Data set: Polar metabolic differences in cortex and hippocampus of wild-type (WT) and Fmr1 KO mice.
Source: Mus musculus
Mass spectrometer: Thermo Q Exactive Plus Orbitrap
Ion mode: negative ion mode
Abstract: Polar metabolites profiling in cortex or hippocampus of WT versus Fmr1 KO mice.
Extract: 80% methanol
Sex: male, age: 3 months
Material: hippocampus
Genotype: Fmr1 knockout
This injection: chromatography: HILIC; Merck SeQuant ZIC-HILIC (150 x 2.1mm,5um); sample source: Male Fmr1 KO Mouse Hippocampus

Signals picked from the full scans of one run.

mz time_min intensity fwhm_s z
176.038 3.30 1.9e5 42 -
128.034 3.30 1.3e5 29 -
103.058 3.30 4.2e4 42 -
186.114 3.30 3.8e4 93 -
134.046 3.33 1.2e5 26 -
113.034 3.33 7.3e4 22 -
232.119 3.33 3.2e4 56 -
87.044 3.35 1.7e5 25 -
154.946 3.35 5.8e4 64 -
258.921 3.35 5.7e4 52 -
100.984 3.35 4.0e4 132 -
188.001 3.37 3.8e4 13 -
77.968 3.37 3.4e4 19 -
188.939 3.40 3.6e4 46 -
210.007 3.42 1.8e5 29 -
134.046 3.42 1.5e5 6 -
124.990 3.42 3.5e4 16 -
149.046 3.45 1.3e5 26 -
116.927 3.45 9.1e4 185 -
158.046 3.45 6.6e4 10 -
96.008 3.45 6.0e4 7 -
237.090 3.45 5.7e4 3 -
97.039 3.45 5.4e4 22 -
200.057 3.45 5.2e4 10 -
178.061 3.45 4.5e4 20 -
158.035 3.45 3.8e4 6 -
135.030 3.45 3.7e4 6 -
176.046 3.45 3.7e4 17 -
122.071 3.45 3.7e4 6 -
117.045 3.45 3.5e4 12 -
179.056 3.45 3.5e4 4 -
94.040 3.45 3.2e4 6 -
111.019 3.47 3.2e5 12 -
143.107 3.47 3.0e5 9 -
168.049 3.47 4.9e4 214 -
101.944 3.47 4.3e4 6 -
164.115 3.54 5.3e4 198 -
806.051 3.54 3.2e4 7 -
143.107 3.59 2.8e5 10 -
191.093 3.59 3.5e4 15 -
137.060 3.59 3.4e4 48 -
167.978 3.62 4.8e4 17 -
722.688 3.62 4.8e4 20 -
199.073 3.62 3.5e4 6 -
155.035 3.62 3.5e4 10 -
117.018 3.62 3.2e4 6 -
200.093 3.64 6.5e4 20 -
158.071 3.67 5.6e4 14 -
142.040 3.67 3.9e4 15 -
805.381 3.67 3.6e4 22 -
197.082 3.67 3.3e4 22 -
229.084 3.67 3.2e4 17 -
227.067 3.69 1.6e5 21 1
135.055 3.69 6.8e4 13 -
158.046 3.69 5.6e4 12 -
101.944 3.69 4.3e4 23 -
928.471 3.69 4.2e4 7 -
139.050 3.69 4.2e4 23 -
138.030 3.69 3.9e4 9 -
127.050 3.69 3.6e4 14 -
110.043 3.69 3.2e4 29 -
121.028 3.71 2.5e5 9 -
87.044 3.71 1.8e5 16 -
137.034 3.71 9.5e4 74 -
108.055 3.71 8.7e4 13 -
198.954 3.71 5.5e4 98 -
174.066 3.71 5.0e4 9 -
263.044 3.71 4.9e4 19 -
160.062 3.71 4.6e4 9 -
169.051 3.71 4.5e4 12 -
135.066 3.71 4.5e4 14 -
191.057 3.71 4.4e4 13 -
147.030 3.71 4.2e4 12 -
151.061 3.71 3.6e4 10 -
159.030 3.71 3.6e4 14 -
176.082 3.71 3.4e4 20 -
89.013 3.74 6.0e4 13 -
211.073 3.74 4.0e4 13 -
103.058 3.74 3.8e4 20 -
723.023 3.74 3.4e4 6 -
135.049 3.76 3.1e5 9 -
177.022 3.79 5.1e4 29 -
80.964 3.81 1.4e5 38 -
91.029 3.83 3.2e5 6 -
134.040 3.86 5.3e4 6 -
135.055 3.86 4.5e4 7 -
158.035 3.86 4.4e4 6 -
717.693 3.88 9.0e4 17 -
933.000 3.88 4.0e4 6 -
77.968 3.88 3.7e4 39 -
102.000 3.88 3.6e4 9 -
152.001 3.88 3.3e4 20 -
121.028 3.91 2.7e5 12 -
191.082 3.91 1.6e5 35 -
194.049 3.91 3.8e4 22 -
166.050 3.91 3.6e4 22 -
91.029 3.93 3.3e5 6 -
134.041 3.93 7.2e4 6 -
723.022 3.93 3.9e4 12 -
212.094 3.95 7.5e4 6 -
718.362 3.95 5.5e4 23 -
147.030 3.95 5.2e4 4 -
120.019 3.95 3.5e4 6 -
169.051 3.95 3.4e4 9 -
199.073 3.95 3.4e4 6 -
134.039 3.98 5.5e4 13 -
112.022 3.98 4.8e4 38 -
176.082 3.98 3.5e4 6 -
718.028 4.00 8.5e4 24 -
710.021 4.00 4.2e4 10 -
722.687 4.00 3.8e4 16 -
304.097 4.00 3.3e4 39 -
709.688 4.03 8.7e4 27 -
707.678 4.03 6.6e4 16 3
204.066 4.03 5.1e4 26 -
266.151 4.03 3.3e4 42 -
121.028 4.05 2.8e5 6 -
134.030 4.05 4.0e4 9 -
212.002 4.07 7.0e4 13 -
134.096 4.07 4.4e4 27 -
155.070 4.07 4.2e4 19 -
614.287 4.10 1.1e5 10 2
614.537 4.10 1.0e5 10 -
329.085 4.10 7.6e4 28 -
187.108 4.10 5.8e4 48 -
819.385 4.10 4.0e4 6 3
578.266 4.10 3.8e4 23 1
447.044 4.10 4.8e4 37 -
134.051 4.12 1.4e5 23 -
543.178 4.12 7.7e4 19 -
610.792 4.12 5.2e4 9 -
267.093 4.12 4.4e4 26 -
526.018 4.12 4.1e4 35 -
105.045 4.15 3.3e5 20 -
90.008 4.15 3.2e5 14 -
118.040 4.15 3.2e5 20 -
143.107 4.15 2.8e5 32 -
121.028 4.15 2.7e5 6 -
159.067 4.15 2.4e5 20 -
186.078 4.15 2.2e5 22 -
198.078 4.15 1.7e5 12 -
172.062 4.15 1.7e5 12 -
175.062 4.15 1.7e5 32 -
134.051 4.15 1.5e5 19 -
189.077 4.15 1.4e5 16 -
146.071 4.15 1.4e5 13 -
213.089 4.15 1.4e5 12 -
187.062 4.15 1.2e5 12 -
805.382 4.15 1.2e5 10 -
146.035 4.15 1.1e5 12 -
225.089 4.15 1.1e5 20 -
160.051 4.15 1.1e5 12 -
210.078 4.15 1.1e5 7 -
116.024 4.15 1.0e5 12 -
133.040 4.15 9.9e4 20 -
161.082 4.15 9.8e4 12 -
183.067 4.15 9.7e4 12 -
202.073 4.15 9.7e4 12 -
156.056 4.15 9.3e4 12 -
119.024 4.15 8.8e4 12 -
119.060 4.15 8.5e4 13 -
184.062 4.15 8.5e4 12 -
200.093 4.15 7.8e4 12 -
196.062 4.15 7.8e4 10 -
228.089 4.15 7.6e4 4 -
214.073 4.15 7.5e4 9 -
201.077 4.15 7.5e4 12 -
89.013 4.15 7.3e4 9 -
135.055 4.15 7.1e4 35 -
158.046 4.15 7.1e4 10 -
174.066 4.15 7.0e4 12 -
203.093 4.15 6.7e4 12 -
174.078 4.15 6.5e4 10 -
142.040 4.15 6.3e4 7 -
239.105 4.15 6.1e4 7 -
135.066 4.15 6.1e4 19 -
134.053 4.15 6.1e4 7 -
158.071 4.15 6.1e4 12 -
188.056 4.15 6.0e4 51 -
123.019 4.15 6.0e4 23 -
252.088 4.15 5.8e4 29 -
224.094 4.15 5.8e4 4 -
136.990 4.15 5.6e4 20 -
169.051 4.15 5.6e4 10 -
139.006 4.15 5.6e4 43 -
155.035 4.15 5.3e4 7 -
158.035 4.15 5.3e4 12 -
227.105 4.15 5.2e4 3 -
143.035 4.15 5.2e4 4 -
115.029 4.15 5.0e4 6 -
251.105 4.15 4.9e4 12 -
159.030 4.15 4.7e4 4 -
191.057 4.15 4.7e4 10 -
243.099 4.15 4.5e4 20 -
191.093 4.15 4.3e4 25 -
147.030 4.15 4.2e4 9 -
615.039 4.15 4.2e4 13 -
592.282 4.15 4.0e4 32 -
199.062 4.15 4.0e4 30 -
145.086 4.15 3.9e4 56 -
278.115 4.15 3.9e4 20 -
122.071 4.15 3.6e4 9 -
226.073 4.15 3.5e4 20 -
267.100 4.15 3.4e4 3 -
226.109 4.15 3.2e4 22 -
244.084 4.15 3.2e4 4 -
611.293 4.15 4.1e4 13 -
603.784 4.17 3.0e5 10 2
192.033 4.17 2.8e5 33 -
150.030 4.17 7.2e4 12 -
222.077 4.17 7.2e4 31 -
120.019 4.17 5.8e4 10 -
603.280 4.17 3.8e4 13 -
603.531 4.17 3.7e4 16 -
364.107 4.17 3.3e4 26 -
604.537 4.17 1.4e5 11 -
805.717 4.19 1.1e5 14 3
637.161 4.19 8.5e4 24 1
115.039 4.19 7.8e4 156 -
611.042 4.19 6.0e4 9 -
188.092 4.19 5.9e4 40 -
156.028 4.19 4.9e4 30 -
577.151 4.19 4.6e4 26 -
448.041 4.20 1.8e5 36 1
309.113 4.22 1.7e5 45 1
555.169 4.22 1.4e5 22 1
216.089 4.22 1.0e5 13 -
708.012 4.22 5.7e4 9 -
230.104 4.22 4.7e4 10 -
146.054 4.22 4.6e4 23 -
185.046 4.22 4.4e4 7 -
93.016 4.22 4.3e4 205 -
178.061 4.22 3.8e4 10 -
229.084 4.22 3.8e4 9 -
162.957 4.22 3.4e4 53 -
304.045 4.22 6.2e4 35 -
87.007 4.24 2.9e5 12 -
103.039 4.24 2.2e5 33 -
534.190 4.24 2.0e5 20 1
302.066 4.24 2.0e5 31 -
114.055 4.24 1.3e5 50 -
493.186 4.24 9.2e4 20 1
328.064 4.24 8.7e4 42 -
304.063 4.24 7.8e4 25 -
312.095 4.24 6.6e4 26 -
477.178 4.24 6.6e4 29 -
486.204 4.24 4.2e4 16 1
325.108 4.24 3.9e4 31 -
233.191 4.24 3.7e4 55 -
258.146 4.24 3.4e4 27 -
455.133 4.24 3.2e4 42 -
134.053 4.27 5.7e4 22 -
128.941 4.27 5.5e4 14 -
215.103 4.27 4.7e4 49 -
350.072 4.27 3.6e4 31 -
217.119 4.29 1.2e5 26 -
223.075 4.29 4.2e4 25 -
134.063 4.29 3.2e4 7 -
485.201 4.31 1.3e5 22 -
504.222 4.31 4.9e4 22 -
200.002 4.31 3.5e4 16 -
242.220 4.31 3.2e4 148 -
238.108 4.34 7.1e4 64 -
208.028 4.34 4.5e4 26 -
115.075 4.36 2.5e5 12 -
199.097 4.36 3.9e4 43 -
237.055 4.36 3.3e4 22 -
149.060 4.36 3.2e4 12 -
82.028 4.39 3.2e5 20 -
148.051 4.39 3.2e5 26 -
92.024 4.39 3.2e5 26 -
134.035 4.39 3.1e5 7 -
88.039 4.39 2.9e5 61 -
150.066 4.39 2.8e5 9 -
136.050 4.39 2.7e5 20 -
123.055 4.39 2.3e5 24 -
107.043 4.39 2.2e5 22 1
82.040 4.39 2.1e5 22 -
122.035 4.39 2.1e5 7 -
110.035 4.39 2.1e5 7 -
81.044 4.39 1.7e5 32 -
124.050 4.39 1.7e5 20 -
138.066 4.39 1.2e5 24 -
149.046 4.39 1.2e5 19 -
86.023 4.39 1.2e5 16 -
95.024 4.39 1.1e5 7 -
114.018 4.39 1.0e5 39 -
134.071 4.39 9.6e4 9 -
99.019 4.39 9.2e4 24 -
161.046 4.39 9.0e4 16 -
97.039 4.39 8.2e4 9 -
111.055 4.39 7.6e4 32 -
164.082 4.39 7.1e4 22 -
139.050 4.39 7.0e4 9 -
138.030 4.39 6.5e4 7 -
135.030 4.39 6.3e4 7 -
155.045 4.39 6.2e4 26 -
214.073 4.39 5.9e4 7 -
166.061 4.39 5.3e4 22 -
89.013 4.39 4.5e4 6 -
255.100 4.39 4.4e4 4 -
178.061 4.39 4.4e4 9 -
104.024 4.39 3.9e4 6 -
127.050 4.39 3.9e4 13 -
159.030 4.39 3.8e4 6 -
169.051 4.39 3.8e4 9 -
124.039 4.39 3.7e4 17 -
77.968 4.39 3.6e4 36 -
98.035 4.39 3.6e4 9 -
179.056 4.39 3.6e4 6 -
322.077 4.41 1.3e5 36 -
189.033 4.41 1.1e5 27 -
237.089 4.41 5.8e4 9 -
142.040 4.41 4.3e4 9 -
437.214 4.43 1.1e5 26 1
717.694 4.43 4.3e4 7 -
400.054 4.46 6.5e4 27 1
218.094 4.46 4.0e4 10 -
392.069 4.46 3.3e4 20 -
167.057 4.48 6.8e4 192 -
154.946 4.48 5.1e4 39 -
262.067 4.48 3.6e4 22 -
111.019 4.51 3.2e5 6 -
91.029 4.51 3.0e5 6 -
281.099 4.51 5.5e4 29 -
258.921 4.51 4.2e4 23 -
135.066 4.51 4.2e4 7 -
150.030 4.51 3.6e4 7 -
135.030 4.51 3.5e4 6 -
162.077 4.51 3.4e4 6 -
204.913 4.51 3.2e4 26 -
176.082 4.51 3.2e4 7 -
198.954 4.53 6.3e4 16 -
152.045 4.53 4.5e4 19 -
321.081 4.53 4.4e4 32 -
249.055 4.53 4.4e4 24 -
709.688 4.53 3.5e4 27 -
120.019 4.53 3.5e4 16 -
213.143 4.53 3.2e4 25 -
220.107 4.55 5.6e4 35 -
718.029 4.58 3.9e4 12 -
185.012 4.58 3.4e4 16 -
129.018 4.60 1.4e5 62 -
73.028 4.60 1.3e5 43 -
240.085 4.60 9.0e4 29 -
218.092 4.60 4.5e4 38 -
167.001 4.63 4.1e4 19 -
90.970 4.63 3.6e4 45 -
113.054 4.63 3.5e4 29 -
79.956 4.63 3.2e4 14 -
221.030 4.65 4.7e4 17 -
144.029 4.68 5.2e4 23 -
112.022 4.70 1.5e5 7 -
146.035 4.70 5.3e4 14 -
355.045 4.70 4.8e4 13 -
119.060 4.72 5.4e4 14 -
103.998 4.72 4.4e4 101 -
140.071 4.72 4.1e4 94 -
470.159 4.72 3.8e4 15 1
204.088 4.72 3.3e4 7 -
142.050 4.75 9.4e4 35 -
180.033 4.77 9.8e4 50 -
137.060 4.77 4.9e4 69 -
167.016 4.80 4.9e4 13 -
111.015 4.80 4.6e4 9 -
79.956 4.80 4.6e4 9 -
327.085 4.80 3.5e4 40 -
143.107 4.82 3.0e5 76 -
112.016 4.82 5.4e4 25 -
411.091 4.82 5.3e4 18 -
190.017 4.82 3.6e4 23 -
111.023 4.84 5.1e4 9 -
169.084 4.84 3.4e4 14 -
569.254 4.85 5.7e4 31 -
118.040 4.87 3.1e5 9 -
133.051 4.87 2.8e5 9 -
136.050 4.87 2.5e5 9 -
163.062 4.87 2.4e5 9 -
92.024 4.87 2.4e5 9 -
175.062 4.87 1.9e5 9 -
130.050 4.87 1.9e5 33 -
198.078 4.87 1.7e5 9 -
144.056 4.87 1.6e5 9 -
189.077 4.87 1.6e5 9 -
146.071 4.87 1.6e5 17 -
187.062 4.87 1.4e5 9 -
189.003 4.87 1.3e5 35 -
210.078 4.87 1.1e5 9 -
173.046 4.87 1.1e5 9 -
161.046 4.87 1.0e5 7 -
138.066 4.87 1.0e5 9 -
213.089 4.87 1.0e5 9 -
202.073 4.87 1.0e5 9 -
200.093 4.87 1.0e5 9 -
216.088 4.87 9.9e4 9 -
119.024 4.87 9.6e4 9 -
184.062 4.87 9.5e4 7 -
225.089 4.87 9.5e4 6 -
134.071 4.87 9.5e4 9 -
183.067 4.87 9.3e4 9 -
